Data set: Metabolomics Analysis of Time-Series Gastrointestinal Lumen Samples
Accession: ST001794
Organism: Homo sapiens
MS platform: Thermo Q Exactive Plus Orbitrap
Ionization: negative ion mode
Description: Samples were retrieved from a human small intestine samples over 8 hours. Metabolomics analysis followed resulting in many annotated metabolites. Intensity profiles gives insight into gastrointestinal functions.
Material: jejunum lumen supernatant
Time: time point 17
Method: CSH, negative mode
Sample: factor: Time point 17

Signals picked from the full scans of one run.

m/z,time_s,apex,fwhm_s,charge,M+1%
114.9344,6,4.5e5,6,-,-
242.8715,6,8.4e4,3,-,-
212.0118,7,2.0e5,5,-,-
209.9329,7,1.4e5,13,-,-
212.0479,8,1.2e5,9,-,-
415.3045,8,8.8e4,3,-,-
278.9260,8,7.9e4,5,-,-
143.9764,9,1.1e5,10,-,-
217.0375,9,7.8e4,5,-,-
114.9344,10,5.9e5,4,-,-
212.1332,11,7.7e5,1,-,-
279.2315,12,1.2e5,3,-,-
268.8999,12,8.6e4,2,-,-
137.0257,13,2.6e5,10,-,-
148.1113,13,1.4e5,2,-,-
212.1275,13,8.4e5,2,-,-
197.0470,14,9.6e4,6,-,-
171.9559,15,8.3e4,4,-,-
135.0341,16,1.9e5,7,-,-
212.0990,16,1.6e5,12,-,-
213.0196,16,1.2e5,5,-,-
212.0199,17,8.4e5,4,-,-
160.8666,17,1.5e5,8,-,-
220.0186,18,1.4e5,3,-,-
246.9797,18,1.1e5,6,-,-
305.0215,18,8.0e4,5,-,-
137.0257,19,2.9e5,6,-,-
147.9447,19,1.6e5,16,-,-
336.9625,19,1.1e5,5,-,-
215.0808,19,8.9e4,4,-,-
242.8716,20,8.1e4,3,-,-
235.9518,20,8.0e4,5,-,-
220.9548,20,1.2e5,9,-,-
137.0257,21,2.7e5,2,-,-
149.9429,21,8.2e4,2,-,-
116.0236,21,8.8e4,3,-,-
200.9482,22,6.0e5,1,-,-
236.9147,22,5.9e5,2,-,-
169.8322,22,4.1e5,3,-,-
125.8982,22,3.0e5,17,-,-
167.8351,22,2.9e5,3,-,-
171.8297,22,2.9e5,3,-,-
158.8691,22,2.0e5,14,-,-
238.9101,22,2.0e5,2,-,-
160.8666,22,1.6e5,3,-,-
242.0115,22,9.1e5,1,-,-
123.9002,22,8.9e5,15,-,-
273.1555,22,7.3e5,1,-,-
212.1267,22,6.9e5,3,-,-
194.9921,22,6.6e5,2,-,-
160.8402,22,5.7e5,2,-,-
132.8660,22,5.2e5,2,-,-
162.8373,22,4.6e5,2,-,-
134.8631,22,3.7e5,2,-,-
213.0025,22,3.6e5,2,-,-
125.8984,22,2.8e5,3,-,-
136.8611,22,1.5e5,2,-,-
127.8955,22,1.5e5,6,-,-
187.0958,23,6.3e5,3,-,-
117.0539,23,4.3e5,3,-,-
273.0063,23,2.4e5,3,-,-
482.2654,23,1.9e5,2,-,-
173.0801,23,1.3e5,2,-,-
165.0540,23,7.4e5,2,-,-
186.1119,23,6.0e5,3,-,-
413.1619,23,4.4e5,2,-,-
551.3015,23,4.2e5,2,-,-
129.0539,23,3.8e5,1,-,-
229.1544,23,3.7e5,3,-,-
212.0534,23,3.1e5,3,-,-
201.0221,23,2.5e5,3,-,-
512.2659,23,1.9e5,2,-,-
114.9345,24,8.7e5,17,-,-
556.3286,24,8.5e5,2,-,-
293.1745,24,6.5e5,2,-,-
261.1229,24,5.2e5,2,-,-
437.2748,24,1.7e5,3,-,-
277.1179,24,1.5e5,2,-,-
325.1826,24,7.3e5,2,-,-
116.9327,24,5.4e5,19,-,-
227.1384,24,3.9e5,3,-,-
135.0252,24,3.0e5,3,-,-
298.1287,24,7.8e4,3,-,-
180.0647,25,7.4e5,2,-,-
157.0349,25,6.2e5,1,-,-
143.0331,25,4.8e5,2,-,-
194.9922,25,4.8e5,2,-,-
213.0156,25,3.7e5,3,-,-
214.0469,25,3.4e5,2,-,-
115.0190,25,2.9e5,3,-,-
135.0341,25,2.7e5,3,-,-
223.0807,25,2.1e5,2,-,-
227.2002,25,1.0e5,4,-,-
197.0664,25,6.4e5,2,-,-
404.1026,25,6.4e5,2,-,-
116.0699,25,4.7e5,1,-,-
203.0809,25,3.6e5,4,-,-
147.9447,25,1.6e5,2,-,-
157.0852,25,6.0e5,4,-,-
143.0193,25,2.2e5,2,-,-
